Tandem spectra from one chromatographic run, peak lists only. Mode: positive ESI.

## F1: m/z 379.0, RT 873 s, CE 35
mz,intensity
311.0,100
310.0,91

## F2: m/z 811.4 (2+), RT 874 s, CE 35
mz,intensity
1222.5,12
1221.5,12
1166.6,7
1165.4,25
1164.5,24
1066.4,12
1065.4,10
995.4,5
994.3,7
794.0,9
793.0,8
788.5,20
787.8,9
736.9,94
736.2,61
728.0,10
723.5,5
722.6,24
681.0,17
680.1,100
667.0,6
666.1,32

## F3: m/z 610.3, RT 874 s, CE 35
mz,intensity
592.2,4
578.2,8
577.2,24
449.2,22
448.1,98
437.2,2
436.1,14
434.2,3
398.2,26
397.2,100
380.1,2
369.1,3
368.1,13
366.2,5
365.2,14
348.2,2
336.2,2
236.2,8
224.2,3
195.2,18
192.2,2
174.2,4

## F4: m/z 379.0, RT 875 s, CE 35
mz,intensity
310.9,94
309.9,100

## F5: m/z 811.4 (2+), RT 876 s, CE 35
mz,intensity
1222.5,8
1221.4,10
1166.5,5
1165.5,15
1164.5,18
1066.5,5
1065.4,9
995.4,3
994.3,5
793.8,3
793.1,7
788.2,18
737.4,19
736.6,100
728.5,4
727.6,7
723.1,11
722.3,12
680.4,42
679.8,38
667.0,3
666.1,23

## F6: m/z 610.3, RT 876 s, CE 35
mz,intensity
592.2,3
578.3,9
577.2,21
449.2,19
448.2,95
437.2,2
436.0,14
434.3,2
404.1,3
398.3,23
397.2,100
369.2,2
368.3,11
366.3,4
365.2,13
348.2,3
336.2,2
236.3,9
224.2,2
195.1,15
192.2,2
174.1,3

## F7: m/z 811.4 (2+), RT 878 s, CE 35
mz,intensity
1223.5,3
1222.5,7
1221.5,10
1166.5,4
1165.5,13
1164.4,21
1066.4,6
1065.4,8
994.3,5
794.0,6
793.0,7
788.5,10
787.8,8
737.4,14
736.6,100
727.6,6
723.0,9
722.4,10
680.9,12
680.0,63
666.5,14
665.8,11

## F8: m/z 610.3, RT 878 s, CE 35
mz,intensity
592.2,3
591.2,3
578.3,9
577.2,22
449.2,21
448.2,100
437.2,2
436.1,13
434.3,3
398.2,24
397.2,99
380.3,2
369.2,2
368.1,11
366.3,5
365.2,15
336.2,2
236.1,10
196.2,2
195.2,19
174.1,4

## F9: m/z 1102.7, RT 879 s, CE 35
mz,intensity
1084.5,44
1074.4,7
1044.2,44
971.4,9
893.4,9
892.5,11
746.1,4
666.2,100
665.2,90
648.3,28
647.2,24
633.3,4
608.3,8
607.4,9
598.6,5
515.2,5
505.2,12
487.1,8
486.2,19
485.3,18
391.2,5
339.2,11

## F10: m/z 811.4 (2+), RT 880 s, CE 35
mz,intensity
1222.4,10
1221.4,10
1166.5,5
1165.4,14
1164.4,20
1066.5,5
1065.4,10
995.4,4
994.4,4
793.6,8
792.8,4
788.9,5
788.1,16
737.4,20
736.6,100
727.6,6
723.4,5
722.5,18
680.4,44
679.7,34
667.0,4
666.1,20

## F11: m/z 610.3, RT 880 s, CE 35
mz,intensity
592.2,4
578.2,8
577.2,24
449.2,22
448.2,100
437.2,2
436.1,13
434.3,3
413.3,2
404.2,2
398.2,25
397.2,94
380.2,2
368.1,12
366.1,5
365.2,13
336.2,2
236.2,9
224.1,3
195.1,19
192.1,2
174.3,3

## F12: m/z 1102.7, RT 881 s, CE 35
mz,intensity
1084.4,44
1044.3,38
971.6,5
893.3,10
892.4,4
835.2,6
666.3,100
665.2,77
648.3,27
647.2,22
632.5,4
608.3,11
607.3,11
598.3,4
536.2,4
514.2,5
504.2,4
486.2,17
485.2,11
391.5,4
340.2,7
339.2,9

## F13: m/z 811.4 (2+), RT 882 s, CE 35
mz,intensity
1222.5,9
1221.4,11
1166.5,4
1165.4,13
1164.4,21
1066.4,6
1065.3,9
994.5,5
793.5,10
792.7,3
788.9,4
788.1,13
737.4,18
736.6,100
727.7,6
723.5,3
722.7,18
680.5,40
679.7,34
666.9,4
666.1,24
308.2,3

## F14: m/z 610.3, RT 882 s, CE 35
mz,intensity
592.2,3
591.1,2
578.3,8
577.2,24
449.2,25
448.2,100
437.3,3
436.1,12
434.2,3
398.2,23
397.2,98
369.2,3
368.2,10
366.2,6
365.2,13
336.1,2
236.2,11
224.2,3
196.2,2
195.2,17
192.1,3
174.2,4

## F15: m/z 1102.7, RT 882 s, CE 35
mz,intensity
1084.5,34
1044.5,23
1043.9,6
989.5,6
893.3,6
892.4,6
860.2,6
835.2,6
745.9,5
666.2,100
665.2,81
648.3,25
647.2,22
633.1,5
608.4,8
607.2,10
599.2,6
504.1,7
487.3,10
486.3,25
485.3,14
339.1,10

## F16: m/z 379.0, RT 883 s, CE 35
mz,intensity
310.9,100
310.0,67

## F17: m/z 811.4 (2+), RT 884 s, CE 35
mz,intensity
1223.5,5
1222.5,12
1221.5,7
1166.5,6
1165.4,20
1164.4,15
1066.4,8
1065.3,8
995.4,5
994.4,6
794.1,7
793.2,7
788.2,17
737.0,100
736.3,41
723.4,5
722.7,19
681.4,5
680.5,58
679.7,25
666.9,8
666.1,25

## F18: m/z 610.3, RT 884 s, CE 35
mz,intensity
592.2,4
591.2,3
578.4,9
577.2,23
449.2,25
448.1,100
436.1,13
434.2,4
413.2,2
398.2,24
397.2,99
369.3,3
368.2,12
366.3,5
365.2,13
348.3,2
336.1,2
236.2,8
224.1,4
195.1,17
192.1,2
174.2,5

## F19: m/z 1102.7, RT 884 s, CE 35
mz,intensity
1084.7,44
1074.4,3
1044.4,41
989.6,5
893.3,4
892.3,7
835.4,4
666.2,100
665.3,54
648.4,27
647.3,14
633.3,5
608.3,9
607.3,11
505.3,5
504.2,4
487.1,9
486.2,14
485.4,12
391.4,3
340.4,4
339.2,5

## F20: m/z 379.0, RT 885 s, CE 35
mz,intensity
311.0,100
310.0,63

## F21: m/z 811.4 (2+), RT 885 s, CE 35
mz,intensity
1223.5,5
1222.5,13
1221.5,7
1166.5,7
1165.4,23
1164.5,16
1066.4,8
1065.4,8
995.5,6
793.9,7
793.1,6
788.9,11
788.2,16
737.3,30
736.7,100
728.6,4
727.8,8
722.7,19
681.0,17
680.1,77
667.0,4
666.2,25

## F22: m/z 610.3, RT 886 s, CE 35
mz,intensity
592.2,3
591.3,3
578.2,9
577.2,26
449.2,22
448.2,100
437.2,3
436.1,13
434.2,4
398.2,23
397.2,97
369.3,2
368.2,10
366.2,5
365.2,13
348.2,2
337.2,2
236.3,9
224.2,3
196.2,2
195.1,16
174.2,3

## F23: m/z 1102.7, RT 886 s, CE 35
mz,intensity
1084.4,36
1074.5,4
1044.3,28
1043.7,10
989.5,4
893.3,7
892.3,8
835.4,4
745.8,5
666.3,100
665.2,66
648.2,24
647.2,17
632.4,5
608.2,11
607.2,5
514.3,5
504.3,7
486.3,14
485.5,18
392.3,6
339.2,7

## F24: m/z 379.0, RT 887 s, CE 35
mz,intensity
311.0,100
310.0,46

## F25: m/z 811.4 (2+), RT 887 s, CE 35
mz,intensity
1222.4,10
1221.5,11
1166.5,4
1165.5,14
1164.4,20
1066.4,7
1065.4,9
995.5,4
994.3,4
793.8,4
793.1,6
788.1,19
737.5,16
736.6,100
728.6,4
727.7,6
722.6,18
681.0,11
680.0,66
667.0,5
666.0,25
308.2,4

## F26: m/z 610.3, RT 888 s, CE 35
mz,intensity
592.2,3
591.3,2
578.2,9
577.2,24
449.2,24
448.2,100
437.2,2
436.2,12
434.2,3
398.2,24
397.2,95
369.2,2
368.2,11
366.3,5
365.2,15
348.2,3
336.3,2
236.1,8
224.1,2
195.1,19
174.1,3

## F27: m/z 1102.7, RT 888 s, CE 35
mz,intensity
1084.4,34
1044.3,30
1043.4,4
971.5,4
893.4,7
892.3,13
873.9,4
860.3,4
746.2,5
666.3,100
665.2,65
648.3,36
647.2,14
633.3,4
608.2,10
607.2,9
515.3,4
487.3,7
486.3,19
485.3,15
357.2,5
339.2,5

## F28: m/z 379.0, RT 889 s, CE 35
mz,intensity
310.9,100
310.0,52

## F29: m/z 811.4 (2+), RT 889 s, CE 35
mz,intensity
1222.5,6
1221.5,10
1166.5,5
1165.4,15
1164.4,21
1066.4,6
1065.4,9
995.4,3
994.3,4
793.8,4
793.1,7
788.9,4
788.0,17
737.4,18
736.5,100
727.6,5
723.0,13
722.3,9
681.0,13
680.0,72
666.9,4
666.0,21

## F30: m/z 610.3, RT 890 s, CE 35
mz,intensity
592.3,3
591.4,2
578.3,9
577.2,25
449.3,23
448.2,100
437.1,2
436.1,13
434.2,3
413.3,2
398.3,23
397.2,93
368.1,12
366.2,6
365.2,14
348.3,2
336.2,2
236.1,9
224.1,3
195.1,16
192.1,2
174.2,3

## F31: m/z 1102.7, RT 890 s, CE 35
mz,intensity
1084.4,47
1044.4,25
989.1,6
971.4,5
893.3,13
892.4,5
835.4,5
779.5,4
745.8,4
666.1,100
665.2,74
648.3,28
647.3,26
633.0,6
608.2,9
607.3,11
599.3,5
487.4,8
486.2,10
485.3,17
357.3,4
339.1,13

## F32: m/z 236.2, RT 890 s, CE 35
mz,intensity
87.2,17
86.2,100

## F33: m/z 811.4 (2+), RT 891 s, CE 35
mz,intensity
1223.5,5
1222.5,11
1221.5,16
1166.5,5
1165.5,21
1164.4,29
1066.4,8
1065.3,13
994.3,7
793.3,8
788.6,16
787.8,15
737.8,4
736.9,95
736.3,79
728.1,6
727.3,6
722.6,34
680.9,19
680.0,100
666.5,21
665.8,16

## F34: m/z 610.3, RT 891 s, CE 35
mz,intensity
592.2,4
578.3,9
577.2,22
449.3,22
448.2,100
436.1,13
434.3,2
398.2,24
397.2,91
380.2,2
369.2,2
368.2,10
366.3,5
365.2,13
348.3,3
336.3,3
236.1,10
224.2,3
195.1,18
192.2,2
174.2,3

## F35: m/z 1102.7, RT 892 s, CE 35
mz,intensity
1084.5,31
1044.3,33
893.3,10
892.6,4
892.0,6
875.0,4
835.4,5
834.4,5
666.3,100
665.2,70
648.3,28
647.2,21
608.3,10
607.1,10
505.2,3
504.1,5
487.0,4
486.2,20
485.3,14
391.3,3
340.3,4
339.2,4

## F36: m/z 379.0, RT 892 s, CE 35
mz,intensity
311.0,94
310.0,100

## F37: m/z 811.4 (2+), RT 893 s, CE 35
mz,intensity
1222.5,8
1221.5,10
1166.5,4
1165.5,16
1164.5,19
1066.4,6
1065.4,10
994.4,4
794.0,3
793.1,8
788.9,4
788.1,17
737.5,15
736.5,100
727.6,5
723.0,12
722.4,10
680.5,39
679.7,31
666.4,13
665.7,12
308.3,3

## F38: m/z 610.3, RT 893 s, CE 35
mz,intensity
592.2,3
591.4,2
578.2,8
577.2,22
449.3,20
448.2,100
437.2,2
436.2,12
435.4,2
434.2,3
413.2,3
398.2,22
397.2,100
368.2,11
366.3,5
365.2,16
236.1,8
224.3,3
195.1,19
192.2,3
174.1,3

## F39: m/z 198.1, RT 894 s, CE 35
mz,intensity
181.1,100

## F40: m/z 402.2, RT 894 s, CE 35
mz,intensity
392.6,17
387.3,12
384.3,43
383.1,6
366.0,8
356.8,5
335.7,8
331.5,8
316.2,6
295.0,28
270.2,8
258.5,12
252.9,100
240.2,10
228.0,7
223.1,24
193.4,5
186.9,6
162.8,6
140.3,6
136.0,4
126.3,5

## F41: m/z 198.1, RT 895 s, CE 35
mz,intensity
181.1,100

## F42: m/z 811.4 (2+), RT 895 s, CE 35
mz,intensity
1223.5,6
1222.5,14
1221.5,12
1166.5,8
1165.5,21
1164.5,30
1066.4,8
1065.4,13
995.4,6
994.4,8
794.1,6
793.3,9
788.6,17
787.9,13
736.9,100
736.3,66
727.6,9
722.6,26
681.0,23
680.0,96
666.1,35
308.2,6

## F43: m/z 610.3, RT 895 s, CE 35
mz,intensity
592.2,3
578.2,9
577.2,24
449.2,22
448.2,100
437.2,2
436.2,12
434.2,3
413.3,2
404.2,3
398.3,22
397.2,96
369.3,2
368.2,10
366.3,5
365.3,14
348.2,3
236.1,8
224.1,2
196.1,2
195.1,16
174.1,3

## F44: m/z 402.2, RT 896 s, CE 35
mz,intensity
387.4,24
385.5,29
384.2,100
383.3,20
381.2,62
376.6,47
374.6,34
372.8,64
366.1,21
359.1,19
315.1,23
309.2,33
291.6,22
269.9,31
252.6,82
241.2,20
240.2,32
228.2,20
222.8,22
213.2,31
181.2,21
172.4,20

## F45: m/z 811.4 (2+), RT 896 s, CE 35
mz,intensity
1223.5,4
1222.5,10
1221.4,9
1166.4,6
1165.4,15
1164.4,17
1066.4,6
1065.3,9
994.4,4
794.1,3
793.2,7
788.5,14
787.8,6
737.5,18
736.6,100
728.0,6
723.4,5
722.6,18
680.5,54
679.7,33
666.9,4
666.1,22

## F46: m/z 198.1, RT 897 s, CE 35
mz,intensity
181.1,100

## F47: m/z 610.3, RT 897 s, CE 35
mz,intensity
592.2,4
591.3,2
578.3,9
577.2,24
449.3,24
448.2,99
437.2,3
436.1,12
434.3,3
413.2,2
398.2,24
397.2,100
369.3,3
368.2,13
366.3,5
365.3,15
348.1,3
336.2,3
236.2,9
224.1,3
195.1,18
174.1,3

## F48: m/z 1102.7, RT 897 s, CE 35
mz,intensity
1084.5,38
1083.8,7
1044.5,16
1043.9,9
971.5,7
893.4,11
892.2,8
874.3,5
860.4,5
835.4,4
666.3,100
665.2,60
648.3,19
647.1,14
633.4,5
608.4,6
514.2,6
487.2,7
486.3,18
485.3,12
391.2,4
339.3,8

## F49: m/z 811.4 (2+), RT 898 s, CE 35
mz,intensity
1222.5,9
1221.5,10
1166.4,4
1165.4,13
1164.4,20
1066.4,5
1065.4,9
994.3,5
794.0,5
793.2,7
789.0,3
788.0,15
737.4,15
736.6,100
727.7,7
723.1,14
722.3,10
681.0,11
680.0,72
667.0,5
666.1,23
308.3,3

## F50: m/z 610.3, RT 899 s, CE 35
mz,intensity
592.2,4
591.3,2
578.2,9
577.2,24
449.1,23
448.1,100
437.1,3
436.1,13
434.2,3
413.3,2
398.2,24
397.2,95
380.2,3
369.3,3
368.2,12
366.2,4
365.3,14
336.2,2
236.1,9
224.3,3
195.1,18
174.2,3

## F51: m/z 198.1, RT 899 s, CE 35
mz,intensity
181.1,100

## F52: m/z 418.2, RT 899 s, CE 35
mz,intensity
400.1,9
382.1,2
286.1,11
268.1,4
256.2,3
250.1,2
238.1,100
202.2,3
148.2,9
147.2,2

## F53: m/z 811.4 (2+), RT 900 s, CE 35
mz,intensity
1222.5,9
1221.5,13
1166.5,6
1165.5,18
1164.4,22
1066.4,7
1065.4,9
995.4,4
994.3,5
793.9,6
793.1,7
788.1,20
737.4,23
736.5,100
727.6,7
723.1,15
722.3,10
680.5,48
679.8,42
667.0,6
666.0,23
308.2,4

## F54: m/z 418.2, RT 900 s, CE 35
mz,intensity
400.1,10
382.0,5
286.0,8
268.2,4
256.2,2
238.2,100
202.2,3
148.2,6

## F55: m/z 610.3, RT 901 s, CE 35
mz,intensity
592.2,4
578.2,9
577.2,25
560.1,2
449.2,24
448.1,100
437.1,3
436.1,12
434.1,2
398.3,24
397.2,97
369.2,3
368.2,13
366.2,5
365.2,13
348.2,3
336.1,3
236.1,10
224.2,3
195.1,18
192.2,2
174.1,3

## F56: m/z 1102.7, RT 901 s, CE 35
mz,intensity
1084.5,45
1044.4,34
1043.4,6
989.3,9
893.3,5
892.5,7
874.7,6
860.4,6
666.3,100
665.2,66
648.4,27
647.3,23
608.3,9
607.2,11
599.3,5
580.2,5
536.2,6
514.3,5
487.2,7
486.2,12
485.4,14
339.2,10

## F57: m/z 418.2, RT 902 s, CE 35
mz,intensity
400.0,11
382.0,3
286.1,10
268.2,4
256.1,2
238.1,100
202.1,3
148.2,8

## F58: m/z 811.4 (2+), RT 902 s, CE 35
mz,intensity
1222.5,12
1221.5,10
1166.5,5
1165.4,18
1164.5,17
1066.4,8
1065.4,9
794.1,7
793.3,4
788.9,4
788.1,16
737.4,27
736.6,100
728.5,5
727.7,5
723.5,6
722.7,20
681.4,4
680.5,49
679.7,27
666.5,18
665.8,9

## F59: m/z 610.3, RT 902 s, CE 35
mz,intensity
592.3,3
591.4,2
578.2,9
577.2,23
449.2,24
448.1,96
437.2,3
436.1,14
434.2,3
398.2,23
397.2,100
369.3,2
368.3,10
366.4,4
365.3,13
348.2,3
336.2,2
236.2,9
224.2,3
195.1,16
192.2,3
174.2,3

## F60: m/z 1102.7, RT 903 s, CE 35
mz,intensity
1084.6,42
1083.8,6
1044.4,35
1043.6,10
989.5,5
971.1,5
893.4,8
892.3,8
835.4,4
745.3,4
666.2,100
665.2,60
648.3,22
647.2,14
633.3,4
608.2,7
607.3,11
504.2,4
487.3,7
486.2,17
485.2,12
339.3,6

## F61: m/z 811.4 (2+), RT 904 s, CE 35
mz,intensity
1222.5,7
1221.5,10
1166.4,4
1165.5,12
1164.5,18
1066.4,5
1065.4,8
994.4,5
794.1,5
793.3,5
792.7,3
788.9,4
788.0,16
737.4,21
736.5,100
727.6,6
723.5,5
722.6,18
681.0,11
680.0,71
671.2,3
666.1,20

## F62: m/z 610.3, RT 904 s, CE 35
mz,intensity
592.2,3
591.2,2
578.2,7
577.3,25
449.2,21
448.2,100
437.2,2
436.2,11
434.2,3
398.3,22
397.3,97
380.2,3
369.2,2
368.1,12
366.3,4
365.2,13
336.1,3
236.2,9
224.1,4
195.2,18
192.2,2
174.2,3

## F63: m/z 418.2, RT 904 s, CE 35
mz,intensity
400.0,11
382.1,4
286.1,8
268.2,5
256.1,2
238.1,100
202.2,3
148.0,8
147.1,5

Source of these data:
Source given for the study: Spinacia oleracea
Mass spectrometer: LTQ-FT (Thermo Fisher Scientific)
Sample: treatment: UV cut film; cultivar: Kurohaminstarland; tissue: leaf; organism: Spinacia oleracea
